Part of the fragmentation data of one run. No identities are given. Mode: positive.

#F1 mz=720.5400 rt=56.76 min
MZ	relative abundance
184.046	7
577.608	10
578.660	17
579.607	100
580.557	2

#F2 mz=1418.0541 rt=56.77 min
MZ	relative abundance
337.335	4
364.224	11
559.490	2
577.554	100
700.531	45
718.545	59
940.801	12
966.863	3

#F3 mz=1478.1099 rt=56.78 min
MZ	relative abundance
577.546	5
613.537	3
691.714	3
692.708	17
718.773	24
732.648	3
734.717	5
751.779	3
752.436	3
760.657	100
761.604	5
774.835	5
777.765	4
778.652	4
786.761	19
800.507	3
999.832	4
1417.298	3

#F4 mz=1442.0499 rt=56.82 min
MZ	relative abundance
361.218	10
364.263	20
577.587	100
578.406	4
583.573	6
601.539	14
700.506	4
706.618	4
717.749	4
718.594	54
724.565	90
741.989	3
742.650	14
940.844	18
964.900	2

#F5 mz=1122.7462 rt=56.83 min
MZ	relative abundance
392.451	16
495.864	19
518.452	13
546.507	10
601.494	8
636.725	54
657.888	18
672.509	28
712.365	8
796.405	13
798.491	11
917.521	13
958.937	7
960.695	12
1001.752	15
1053.840	33
1063.078	18
1104.901	100

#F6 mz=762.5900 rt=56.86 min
MZ	relative abundance
184.038	100
185.018	29
186.037	11

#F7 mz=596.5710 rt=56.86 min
MZ	relative abundance
201.173	3
272.281	3
300.227	3
455.164	3
494.563	3
495.518	2
513.556	3
520.592	28
523.238	4
536.785	3
538.497	100
539.344	2
540.471	7
550.517	3
561.717	7
578.654	22
579.664	17

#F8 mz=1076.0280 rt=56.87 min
MZ	relative abundance
434.456	10
448.277	9
498.586	100
499.576	58
571.798	9
588.697	9
589.547	12
646.129	10
660.726	12
739.549	9
762.818	30
772.902	14
776.942	17
794.377	12
871.062	17
1047.099	10
1057.913	15
1058.827	11

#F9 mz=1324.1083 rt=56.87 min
MZ	relative abundance
538.677	16
606.509	4
634.703	4
760.792	13
786.660	100
787.599	12
1030.789	4
1031.898	16
1032.936	43
1033.878	17
1121.089	6
1247.274	7
1248.478	7
1264.962	2
1281.089	5
1306.053	3

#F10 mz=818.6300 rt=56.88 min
MZ	relative abundance
184.032	22
309.321	3
631.614	13
632.669	20
633.663	100
635.744	2
677.613	11
720.625	2
758.824	3
759.678	4
760.715	5
800.686	38

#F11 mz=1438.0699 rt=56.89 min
MZ	relative abundance
127.985	5
185.221	5
190.915	5
230.227	4
233.968	5
314.038	5
381.273	6
482.219	5
577.517	74
578.521	100
579.523	45
596.472	5
889.199	6
1011.367	5
1040.750	5
1172.107	6
1233.395	6
1269.918	17

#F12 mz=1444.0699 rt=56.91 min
MZ	relative abundance
337.268	7
364.369	2
390.322	24
577.600	100
578.564	10
579.675	3
585.667	6
603.625	5
708.623	3
717.995	6
718.630	58
719.667	7
724.663	5
725.824	12
726.628	69
966.872	18

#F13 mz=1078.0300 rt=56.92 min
MZ	relative abundance
264.305	8
562.655	15
574.587	100
576.630	10
592.663	98
605.843	2
736.735	5
754.688	15
898.636	3
916.807	30
1059.955	5

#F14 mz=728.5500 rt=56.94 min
MZ	relative abundance
95.085	8
97.101	3
109.101	4
123.117	3
135.117	2
184.073	3
292.299	6
293.303	8
294.306	3
337.273	62
338.277	100
339.279	61
340.292	5
341.293	4
390.276	10
391.279	15
392.283	10
577.500	3

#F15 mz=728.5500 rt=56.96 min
MZ	relative abundance
337.273	14
338.288	23
339.262	13
388.311	5
389.310	5
390.315	68
391.303	100
392.275	56
392.900	3
587.589	2
709.703	12
710.608	27

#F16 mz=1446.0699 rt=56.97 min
MZ	relative abundance
337.294	6
390.274	26
391.252	16
577.550	64
578.553	100
579.585	48
586.645	5
603.591	5
604.727	7
718.521	40
719.556	59
720.565	29
726.576	43
727.550	72
728.644	36
967.006	7
967.895	15
968.903	17

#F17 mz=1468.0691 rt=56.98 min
MZ	relative abundance
361.288	8
390.325	27
577.596	77
578.286	5
601.613	7
603.629	11
609.627	8
627.587	16
700.672	4
717.975	4
718.607	45
724.579	6
726.626	4
742.715	4
744.579	6
750.578	100
768.613	19
966.776	19

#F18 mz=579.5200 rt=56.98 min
MZ	relative abundance
135.071	12
137.093	8
149.131	7
151.103	6
165.146	6
238.270	6
239.230	46
240.243	41
247.220	18
248.237	17
265.243	93
266.263	100
267.262	14
321.284	13
322.309	21
504.561	27
505.548	7
522.631	6

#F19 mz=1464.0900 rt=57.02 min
MZ	relative abundance
577.572	51
578.587	72
579.558	28
603.583	62
604.620	100
605.609	52
718.011	4
718.695	33
719.608	47
720.594	23
744.584	37
745.605	71
746.634	43
1323.208	2

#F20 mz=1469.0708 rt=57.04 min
MZ	relative abundance
337.313	4
390.266	20
577.557	11
578.598	11
579.596	5
585.595	6
603.559	100
604.674	3
718.690	5
719.583	8
720.682	4
726.602	42
744.025	9
744.645	56
750.611	9
751.605	13
752.649	12
992.989	11

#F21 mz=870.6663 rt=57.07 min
MZ	relative abundance
184.046	12
212.260	3
294.075	2
481.934	2
505.412	3
521.141	3
544.399	2
604.457	3
606.402	2
685.698	28
686.626	2
793.701	4
795.713	5
810.758	8
811.561	12
812.769	100
852.694	18
853.740	4

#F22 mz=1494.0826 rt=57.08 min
MZ	relative abundance
390.280	40
391.360	20
603.602	100
604.596	92
627.596	65
628.630	61
726.632	28
727.702	27
734.774	18
744.593	61
745.618	61
750.611	84
751.629	83
760.749	25
768.578	49
769.644	62
993.946	19
1017.938	12

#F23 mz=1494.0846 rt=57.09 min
MZ	relative abundance
339.403	6
361.310	9
390.344	35
577.721	5
603.599	100
609.667	5
627.622	73
726.561	26
732.671	7
733.728	6
734.678	12
743.983	10
744.665	68
750.556	93
760.763	17
768.607	77
992.914	23
1017.000	11

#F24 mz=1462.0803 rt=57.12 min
MZ	relative abundance
577.561	70
603.566	100
604.232	7
718.522	51
743.492	3
744.608	69

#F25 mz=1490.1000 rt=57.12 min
MZ	relative abundance
95.085	8
121.101	4
135.117	3
184.073	9
265.252	15
266.255	5
308.292	4
339.291	4
516.154	3
603.534	66
604.537	100
605.540	48
1119.717	4
1120.897	3
1211.117	3
1258.491	3
1297.683	4
1332.741	4

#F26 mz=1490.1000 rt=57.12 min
MZ	relative abundance
603.640	67
604.619	100
605.629	49
744.623	44
745.655	70
746.653	37

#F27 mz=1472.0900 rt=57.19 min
MZ	relative abundance
337.231	5
390.302	17
391.365	8
392.244	4
586.630	4
587.670	4
603.673	70
604.605	100
605.672	46
726.532	31
727.632	47
728.656	24
744.610	41
745.569	65
746.651	35
993.000	5
993.809	11
994.958	11

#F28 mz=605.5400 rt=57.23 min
MZ	relative abundance
135.111	9
136.099	4
137.100	5
149.130	9
150.101	4
166.114	3
248.284	21
265.306	100
266.290	94
267.287	26
321.333	29
322.342	35
323.384	13
529.610	3
530.585	22
531.664	20
548.737	7
549.571	7

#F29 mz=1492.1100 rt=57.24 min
MZ	relative abundance
603.583	37
604.587	87
605.570	100
606.594	52
607.579	13
744.645	20
745.630	50
746.637	65
747.609	43
748.644	20
760.718	3
766.546	4

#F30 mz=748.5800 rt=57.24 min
MZ	relative abundance
184.029	100
605.629	16
606.633	11
607.617	40
705.623	11

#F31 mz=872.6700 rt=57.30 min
MZ	relative abundance
246.149	5
588.485	7
590.363	5
627.627	13
631.795	13
659.581	5
687.708	58
689.763	6
760.772	4
786.701	44
787.776	100
812.747	8
813.642	33
814.795	84
836.855	10
840.684	5
854.806	57
855.832	7

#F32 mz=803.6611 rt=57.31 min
MZ	relative abundance
184.057	100
185.054	15
619.638	3
663.670	5
745.692	3
746.639	8
786.699	12

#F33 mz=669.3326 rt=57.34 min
MZ	relative abundance
277.285	8
295.269	76
339.990	24
650.743	22
652.210	100

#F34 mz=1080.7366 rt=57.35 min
MZ	relative abundance
558.587	3
576.583	38
594.688	5
738.765	7
756.773	3
900.837	11
918.753	11
1062.826	100

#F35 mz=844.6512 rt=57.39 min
MZ	relative abundance
183.978	16
281.187	2
309.344	3
564.319	2
619.881	2
657.699	12
658.720	13
659.635	100
703.701	4
784.766	3
785.714	4
786.756	60
810.709	4
826.685	31
827.680	3

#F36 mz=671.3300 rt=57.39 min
MZ	relative abundance
277.321	2
295.290	58
296.338	29
297.347	30
340.102	11
341.071	6
342.066	19
652.777	5
653.539	16
654.372	100

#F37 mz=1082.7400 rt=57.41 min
MZ	relative abundance
498.485	4
576.741	11
577.662	22
578.674	15
594.681	3
595.745	5
596.564	3
740.788	8
758.659	2
901.852	3
902.895	11
919.947	3
920.707	11
1064.767	100
1065.803	4

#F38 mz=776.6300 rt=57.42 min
MZ	relative abundance
184.070	100
185.068	23
186.092	6
387.433	2
390.313	6
635.645	2
651.613	2
652.629	10
758.706	11

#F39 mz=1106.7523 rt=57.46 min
MZ	relative abundance
485.269	17
523.354	17
546.632	16
590.420	14
600.584	21
602.718	74
618.956	21
619.880	26
620.789	29
742.044	14
768.585	22
884.069	22
941.689	15
944.711	81
966.453	13
993.069	11
1046.611	22
1088.972	100

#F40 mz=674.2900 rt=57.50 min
MZ	relative abundance
95.086	3
97.101	3
121.101	3
135.117	3
149.132	3
219.210	3
252.269	2
264.268	15
266.284	7
280.300	3
282.277	4
285.242	3
292.299	10
311.257	100
364.260	12
603.508	4
656.640	3
674.288	41

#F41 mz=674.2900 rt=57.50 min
MZ	relative abundance
311.234	21
364.261	100
365.256	2
390.340	2
644.821	5
655.612	7
656.629	56
657.432	8
674.289	94

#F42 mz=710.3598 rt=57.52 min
MZ	relative abundance
266.274	100
267.316	92
283.262	13
292.312	27
293.365	35
454.371	11
482.453	12
530.715	32
532.771	15
548.659	20
555.482	12
651.513	13
652.575	13
653.524	11
667.484	87
675.214	12
691.732	23
692.685	64

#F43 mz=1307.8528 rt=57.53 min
MZ	relative abundance
786.227	3
812.819	4
853.661	2
942.622	5
943.654	3
967.575	4
984.667	3
1014.886	6
1015.836	32
1016.761	100
1017.814	6
1218.344	3
1246.988	3
1289.166	4
1290.043	10
1291.405	4

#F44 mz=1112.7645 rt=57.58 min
MZ	relative abundance
349.166	14
386.453	28
483.403	20
499.544	21
510.282	13
514.493	14
590.778	15
626.758	20
788.918	24
796.561	15
810.926	13
896.919	26
940.474	28
950.889	94
1031.770	40
1051.059	14
1053.077	16
1094.999	100

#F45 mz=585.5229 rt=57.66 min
MZ	relative abundance
279.259	45
284.243	11
296.314	45
297.303	13
299.276	12
408.496	15
440.490	16
454.482	27
468.489	20
469.521	11
483.524	11
496.561	20
510.600	17
524.600	15
529.422	13
538.595	15
566.641	100
567.602	80

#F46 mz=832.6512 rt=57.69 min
MZ	relative abundance
146.981	10
184.073	100
185.077	17
186.078	7
233.732	3
246.089	38
269.249	3
309.863	3
328.221	3
363.286	4
627.533	4
632.542	3
633.940	3
634.649	3
649.514	11
698.653	3
741.638	3
822.871	3

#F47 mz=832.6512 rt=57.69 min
MZ	relative abundance
184.069	19
246.086	12
248.018	8
269.329	4
355.066	12
468.515	8
494.394	6
587.631	5
647.755	41
649.603	18
691.589	12
745.444	10
772.876	14
773.731	100
774.673	43
789.616	12
814.753	21
815.708	8

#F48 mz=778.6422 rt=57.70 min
MZ	relative abundance
124.999	3
184.073	100
185.077	31
186.077	28
187.081	5
265.252	3

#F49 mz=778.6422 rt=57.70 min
MZ	relative abundance
184.079	19
185.070	6
186.057	6
388.342	3
389.430	3
390.333	5
391.347	10
392.406	5
403.495	3
421.519	8
593.615	9
637.653	100
719.546	3
720.645	5
735.626	7
743.590	13
760.721	9
761.617	4

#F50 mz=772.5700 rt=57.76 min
MZ	relative abundance
184.070	61
185.035	9
186.008	4
629.658	8
630.693	15
631.646	100
632.292	4
729.622	7

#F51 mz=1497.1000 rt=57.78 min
MZ	relative abundance
390.217	30
603.590	100
604.569	92
629.627	78
630.618	76
720.623	21
721.678	34
722.713	24
726.523	28
727.640	25
744.631	64
745.603	55
752.646	64
753.679	68
770.522	56
771.623	57
776.675	26
993.928	35

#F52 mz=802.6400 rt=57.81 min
MZ	relative abundance
184.025	100
185.004	26
185.979	8
603.659	4
605.747	3
617.629	12
661.729	6
744.531	43
784.717	10

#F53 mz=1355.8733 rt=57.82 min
MZ	relative abundance
576.550	18
666.987	16
718.619	22
744.448	16
748.021	17
756.376	11
774.752	12
787.718	36
800.708	39
828.946	23
869.697	18
909.877	16
966.008	14
1065.151	28
1152.928	100
1169.076	14
1319.906	13
1337.907	16

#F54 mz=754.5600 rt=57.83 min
MZ	relative abundance
363.311	19
364.312	32
365.321	20
390.300	65
391.297	100
392.288	61
613.599	4
695.571	4
736.655	38

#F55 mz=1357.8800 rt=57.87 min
MZ	relative abundance
556.633	19
587.622	35
718.977	25
774.845	100
775.686	33
800.815	21
801.933	36
829.789	27
830.766	28
992.776	49
1031.972	28
1033.000	18
1066.925	36
1154.931	60
1320.070	21
1340.136	89
1341.243	25
1343.332	27

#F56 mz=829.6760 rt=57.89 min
MZ	relative abundance
184.020	100
643.719	3
644.680	22
688.545	3
744.746	4
770.694	5
771.665	11
811.746	20

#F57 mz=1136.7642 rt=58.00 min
MZ	relative abundance
334.198	15
471.573	11
476.345	12
533.574	25
542.448	13
562.366	12
632.790	13
649.877	17
650.816	30
752.880	23
812.835	22
972.782	20
973.847	28
974.895	88
1004.995	26
1042.860	13
1118.969	100
1120.094	39

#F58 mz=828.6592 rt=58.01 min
MZ	relative abundance
184.039	28
185.020	4
339.391	3
490.416	3
629.656	12
643.616	100
644.460	2
687.687	5
741.625	7
768.854	2
769.818	15
770.672	90
810.732	16
811.624	2
828.670	4

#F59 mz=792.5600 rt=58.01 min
MZ	relative abundance
184.137	3
605.685	5
606.682	10
607.679	48
609.655	4
629.710	3
651.640	66
669.664	7
733.596	84
749.588	100

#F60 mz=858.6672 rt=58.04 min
MZ	relative abundance
478.529	14
490.474	18
494.526	14
495.408	32
496.416	19
563.679	12
576.418	12
602.422	11
603.546	10
673.653	100
675.662	39
717.775	11
771.716	13
798.621	61
799.603	78
800.756	89
840.688	70
841.809	12

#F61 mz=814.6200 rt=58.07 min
MZ	relative abundance
184.019	100
184.986	27
186.025	8
629.659	25

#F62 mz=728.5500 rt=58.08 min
MZ	relative abundance
363.306	17
364.293	94
365.262	100
366.258	37
390.315	5
391.317	3
587.595	17
709.594	17
710.611	34

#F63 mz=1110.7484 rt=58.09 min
MZ	relative abundance
264.243	8
440.346	8
498.406	100
508.376	10
522.401	9
536.324	11
606.548	18
824.691	18
895.803	24
952.029	8
969.979	23
995.537	15
1054.955	12
1075.006	41
1078.333	30
1092.884	19
1101.850	29
1105.473	12

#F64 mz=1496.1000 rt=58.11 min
MZ	relative abundance
99.032	3
184.073	100
185.077	24
186.077	8
363.290	7
469.979	3
610.841	3
629.557	18
630.531	4
733.417	3
919.536	3
1162.199	4
1185.473	4
1191.657	3
1268.335	9
1470.410	3
1472.520	4

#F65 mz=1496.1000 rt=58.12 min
MZ	relative abundance
363.345	5
364.345	8
603.648	6
627.728	3
628.806	5
629.629	100
630.244	5
726.623	25
727.612	3
744.667	3
746.673	3
747.692	9
748.753	8
749.696	6
752.656	4
768.779	2
770.561	76
992.879	15

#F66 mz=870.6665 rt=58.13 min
MZ	relative abundance
92.956	4
104.107	5
109.102	5
184.073	100
190.959	3
229.264	4
307.263	27
308.004	8
309.278	38
353.890	4
389.991	3
423.761	5
567.719	4
571.536	4
585.619	4
685.630	4
717.156	3
772.479	4

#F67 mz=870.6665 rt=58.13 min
MZ	relative abundance
184.103	11
307.285	18
309.234	47
310.020	5
464.501	18
490.436	16
618.470	6
676.731	5
683.690	17
684.776	22
685.777	100
810.552	9
811.679	23
812.676	96
813.826	10
821.713	8
852.799	19
853.815	11

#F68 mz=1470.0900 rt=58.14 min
MZ	relative abundance
341.352	2
363.281	5
364.259	8
585.647	2
603.610	100
604.740	2
629.702	3
726.557	44
743.918	7
744.615	64
748.743	2
770.642	2
794.690	2
966.798	15

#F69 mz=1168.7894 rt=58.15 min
MZ	relative abundance
282.340	7
459.353	4
646.954	4
664.848	11
665.792	5
681.712	8
682.727	100
808.789	3
826.806	6
844.719	64
854.915	4
948.969	5
988.913	8
1006.847	72
1106.576	4
1122.888	5
1151.050	23
1152.129	14

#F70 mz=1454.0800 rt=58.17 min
MZ	relative abundance
363.317	12
364.314	33
365.330	22
366.271	2
487.354	2
585.620	4
586.597	13
587.593	8
708.627	3
709.640	5
710.653	2
726.571	61
727.609	100
728.653	48
752.648	2
948.898	5
949.864	21
950.940	16

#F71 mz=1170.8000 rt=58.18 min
MZ	relative abundance
563.311	23
665.834	28
682.750	52
683.679	77
684.731	52
727.064	14
801.625	51
811.061	17
811.740	16
840.893	19
846.018	21
846.750	58
1007.822	18
1008.805	90
1111.097	14
1125.147	16
1153.038	100
1153.921	14

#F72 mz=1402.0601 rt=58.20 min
MZ	relative abundance
363.276	15
364.313	49
535.640	8
585.665	10
675.996	3
676.635	39
708.542	4
725.668	5
726.599	100
898.892	14
948.797	21

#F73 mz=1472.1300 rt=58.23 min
MZ	relative abundance
364.410	11
365.265	8
603.605	55
604.614	82
605.655	35
629.690	100
702.627	13
726.667	38
727.683	39
728.704	13
744.661	36
745.599	61
746.715	68
770.110	6
770.735	57
967.929	7
968.924	25
1018.978	10

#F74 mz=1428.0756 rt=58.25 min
MZ	relative abundance
339.339	4
363.263	14
364.249	39
390.219	12
486.346	2
561.567	10
585.608	15
684.631	3
701.770	6
702.591	73
708.631	5
725.945	11
726.604	100
727.578	2
752.547	6
924.848	15
948.846	14
974.820	11

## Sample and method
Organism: Homo sapiens
Instrument: LTQ Orbitrap Velos
Sample: time: 0 h; material: primary human airway epithelial cells; extract: MPLEx chloroform/methanol, organic phase; method: lipidomics, positive mode, LTQ Orbitrap Velos, HSS T3 column; treatment: icMERS-CoV infection
Study: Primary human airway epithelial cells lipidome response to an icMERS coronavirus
